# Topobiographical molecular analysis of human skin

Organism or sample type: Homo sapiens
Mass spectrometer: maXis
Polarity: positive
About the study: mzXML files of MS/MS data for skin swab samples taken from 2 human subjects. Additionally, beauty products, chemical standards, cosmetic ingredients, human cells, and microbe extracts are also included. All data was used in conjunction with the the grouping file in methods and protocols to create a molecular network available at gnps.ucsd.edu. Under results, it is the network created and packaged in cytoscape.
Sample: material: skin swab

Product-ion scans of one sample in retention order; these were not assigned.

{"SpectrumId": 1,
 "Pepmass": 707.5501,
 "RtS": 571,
 "ms2": [[117.091, 0.128], [231.195, 0.125], [281.244, 0.205], [282.256, 0.106], [365.139, 0.520], [447.257, 0.099], [695.475, 0.117], [703.999, 0.476], [704.497, 0.886], [704.603, 0.293], [704.997, 0.539], [705.497, 0.333], [705.607, 0.271], [707.546, 1.000]]}

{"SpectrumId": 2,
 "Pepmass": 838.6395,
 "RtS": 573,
 "ms2": [[113.136, 0.115], [115.111, 0.148], [173.153, 0.433], [174.159, 0.182], [175.129, 0.141], [698.487, 0.104], [698.992, 0.156], [830.619, 0.119], [835.717, 0.104], [836.047, 0.107], [836.529, 0.096], [836.845, 0.122], [837.042, 0.115], [838.633, 1.000]]}

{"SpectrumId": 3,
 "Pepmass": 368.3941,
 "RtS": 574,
 "ms2": [[107.967, 0.447], [129.989, 0.468], [159.117, 0.617], [237.023, 0.447], [240.267, 0.489], [352.389, 0.404], [366.137, 1.000]]}

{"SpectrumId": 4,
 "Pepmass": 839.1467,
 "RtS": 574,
 "ms2": [[115.112, 0.147], [117.092, 0.362], [173.153, 0.273], [175.133, 0.154], [231.198, 0.115], [233.175, 0.183], [311.293, 0.090], [587.476, 0.096], [698.488, 0.090], [698.990, 0.119], [836.109, 0.087], [836.606, 0.125], [837.636, 0.151], [839.138, 1.000]]}

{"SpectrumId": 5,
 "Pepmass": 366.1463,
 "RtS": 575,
 "ms2": [[107.965, 0.731], [195.135, 0.846], [197.972, 0.885], [243.100, 0.654], [327.849, 1.000]]}

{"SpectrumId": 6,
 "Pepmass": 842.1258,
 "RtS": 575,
 "ms2": [[115.113, 0.183], [123.946, 0.085], [173.154, 0.082], [175.133, 0.111], [203.164, 0.085], [227.201, 0.105], [231.195, 0.127], [233.174, 0.111], [291.223, 0.078], [838.632, 0.454], [839.138, 1.000], [839.633, 0.608], [840.134, 0.193], [842.122, 0.405]]}

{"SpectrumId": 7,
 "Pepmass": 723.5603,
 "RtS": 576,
 "ms2": [[115.077, 0.161], [115.111, 0.268], [117.090, 0.336], [233.177, 0.248], [270.222, 0.161], [347.276, 0.228], [389.254, 0.168], [714.582, 0.168], [716.539, 0.188], [720.216, 0.188], [720.549, 0.255], [720.631, 0.188], [721.320, 0.228], [723.565, 1.000]]}

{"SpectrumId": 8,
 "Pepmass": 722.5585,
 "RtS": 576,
 "ms2": [[115.078, 0.046], [173.155, 0.113], [175.132, 0.080], [283.265, 0.128], [327.198, 0.050], [369.269, 0.072], [587.704, 0.052], [705.498, 0.052], [714.046, 0.061], [714.548, 0.061], [719.496, 0.054], [720.221, 0.072], [720.881, 0.056], [722.553, 1.000]]}

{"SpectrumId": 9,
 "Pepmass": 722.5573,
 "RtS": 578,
 "ms2": [[115.113, 0.048], [117.091, 0.046], [173.153, 0.097], [174.157, 0.028], [231.197, 0.040], [233.177, 0.027], [233.199, 0.026], [714.032, 0.092], [714.541, 0.058], [720.498, 0.027], [720.534, 0.035], [720.622, 0.034], [720.880, 0.032], [722.554, 1.000]]}

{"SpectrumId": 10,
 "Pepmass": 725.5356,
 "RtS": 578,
 "ms2": [[115.111, 0.072], [117.091, 0.098], [173.156, 0.141], [175.132, 0.059], [231.194, 0.076], [233.176, 0.046], [482.367, 0.045], [714.544, 0.056], [715.030, 0.062], [716.513, 0.054], [722.551, 0.832], [723.055, 1.000], [723.552, 0.434], [725.531, 0.877]]}

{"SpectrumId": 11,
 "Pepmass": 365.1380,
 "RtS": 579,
 "ms2": [[120.085, 0.041], [158.962, 0.028], [214.967, 0.035], [233.194, 0.027], [241.109, 0.032], [243.100, 0.028], [365.137, 1.000]]}

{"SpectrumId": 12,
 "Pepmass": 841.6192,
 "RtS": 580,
 "ms2": [[115.111, 0.157], [117.093, 0.126], [173.154, 0.276], [174.155, 0.049], [175.134, 0.055], [176.137, 0.045], [185.132, 0.060], [231.197, 0.095], [233.175, 0.053], [371.245, 0.045], [838.635, 0.967], [839.135, 1.000], [839.641, 0.850], [841.616, 0.959]]}

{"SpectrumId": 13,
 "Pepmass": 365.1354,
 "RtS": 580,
 "ms2": [[112.092, 0.032], [243.098, 0.053], [365.135, 1.000]]}

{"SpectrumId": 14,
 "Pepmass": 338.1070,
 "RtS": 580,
 "ms2": [[151.093, 0.275], [260.109, 0.304], [272.210, 0.304], [338.111, 1.000]]}

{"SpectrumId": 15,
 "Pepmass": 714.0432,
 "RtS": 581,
 "ms2": [[115.114, 0.081], [159.139, 0.085], [173.154, 0.506], [175.134, 0.146], [214.155, 0.097], [233.176, 0.132], [261.204, 0.088], [269.718, 0.159], [270.219, 0.102], [289.235, 0.125], [298.740, 0.316], [327.762, 0.256], [446.325, 0.139], [714.041, 1.000]]}

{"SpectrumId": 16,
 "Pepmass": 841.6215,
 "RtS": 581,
 "ms2": [[115.114, 0.141], [117.093, 0.123], [173.156, 0.182], [174.156, 0.060], [175.132, 0.062], [231.195, 0.111], [311.218, 0.036], [347.281, 0.051], [830.128, 0.039], [830.625, 0.045], [838.635, 0.996], [839.139, 1.000], [839.639, 0.642], [841.616, 0.768]]}

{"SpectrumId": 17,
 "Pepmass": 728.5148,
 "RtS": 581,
 "ms2": [[115.114, 0.041], [173.154, 0.037], [214.154, 0.021], [231.197, 0.027], [272.198, 0.018], [429.288, 0.022], [717.016, 0.019], [724.557, 0.029], [725.029, 0.634], [725.533, 1.000], [725.922, 0.022], [726.034, 0.400], [726.535, 0.157], [728.510, 0.164]]}

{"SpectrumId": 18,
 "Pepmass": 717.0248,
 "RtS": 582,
 "ms2": [[115.112, 0.289], [117.093, 0.207], [173.154, 0.700], [175.133, 0.181], [231.197, 0.314], [233.176, 0.163], [270.220, 0.106], [298.736, 0.116], [327.759, 0.116], [336.772, 0.124], [414.822, 0.125], [714.037, 0.740], [714.538, 1.000], [715.042, 0.329]]}

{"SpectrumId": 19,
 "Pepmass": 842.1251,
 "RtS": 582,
 "ms2": [[115.113, 0.102], [117.091, 0.068], [173.154, 0.210], [174.157, 0.045], [231.195, 0.087], [233.175, 0.062], [369.266, 0.039], [429.283, 0.037], [728.500, 0.037], [838.637, 0.771], [839.138, 1.000], [839.641, 0.480], [840.145, 0.282], [842.113, 0.607]]}

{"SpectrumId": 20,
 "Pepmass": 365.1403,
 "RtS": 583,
 "ms2": [[107.969, 0.029], [179.181, 0.028], [197.132, 0.027], [243.097, 0.031], [281.139, 0.025], [365.135, 1.000]]}

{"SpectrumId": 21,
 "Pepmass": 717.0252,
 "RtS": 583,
 "ms2": [[115.112, 0.323], [117.092, 0.213], [173.154, 0.685], [175.133, 0.167], [231.196, 0.255], [233.176, 0.215], [269.716, 0.152], [283.266, 0.120], [289.238, 0.155], [299.246, 0.165], [714.039, 1.000], [714.542, 0.767], [715.043, 0.393], [717.019, 0.275]]}

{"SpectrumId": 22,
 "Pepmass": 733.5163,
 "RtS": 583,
 "ms2": [[115.115, 0.158], [184.887, 0.103], [231.193, 0.132], [252.160, 0.110], [269.249, 0.265], [281.254, 0.221], [309.285, 0.177], [729.216, 0.103], [729.522, 0.173], [729.590, 0.107], [730.011, 0.316], [730.561, 0.114], [731.572, 0.103], [733.514, 1.000]]}

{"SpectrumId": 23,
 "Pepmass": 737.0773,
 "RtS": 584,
 "ms2": [[115.110, 0.094], [173.150, 0.142], [211.159, 0.086], [255.229, 0.131], [269.248, 0.187], [366.775, 0.086], [447.914, 0.097], [733.019, 0.161], [733.513, 0.371], [734.013, 0.266], [734.518, 0.307], [735.026, 0.135], [735.496, 1.000], [737.067, 0.494]]}

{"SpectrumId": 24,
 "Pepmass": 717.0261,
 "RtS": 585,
 "ms2": [[115.112, 0.322], [117.090, 0.383], [173.155, 0.694], [174.155, 0.153], [175.134, 0.144], [231.195, 0.576], [233.173, 0.132], [269.722, 0.170], [289.237, 0.129], [327.763, 0.214], [714.034, 0.777], [714.540, 1.000], [715.040, 0.263], [717.020, 0.315]]}

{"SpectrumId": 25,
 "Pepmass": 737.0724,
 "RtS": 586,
 "ms2": [[173.155, 0.402], [203.096, 0.148], [227.199, 0.550], [251.161, 0.143], [255.235, 0.508], [266.967, 0.143], [398.983, 0.148], [733.015, 0.376], [733.523, 0.450], [734.016, 0.561], [734.523, 0.307], [735.024, 0.270], [735.499, 1.000], [737.071, 0.572]]}

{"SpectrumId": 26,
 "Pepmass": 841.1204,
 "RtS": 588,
 "ms2": [[115.113, 0.105], [117.092, 0.085], [173.153, 0.199], [175.133, 0.062], [185.132, 0.042], [231.195, 0.063], [232.197, 0.036], [233.175, 0.068], [289.236, 0.038], [311.221, 0.038], [830.108, 0.036], [838.638, 0.857], [839.138, 1.000], [841.114, 0.649]]}

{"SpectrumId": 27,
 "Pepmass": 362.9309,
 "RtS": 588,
 "ms2": [[90.977, 0.383], [105.033, 0.333], [107.969, 0.367], [121.024, 0.317], [123.943, 0.333], [158.964, 0.300], [163.074, 0.817], [172.138, 0.333], [179.085, 0.367], [192.977, 0.350], [226.951, 0.733], [243.092, 1.000], [250.887, 0.433]]}
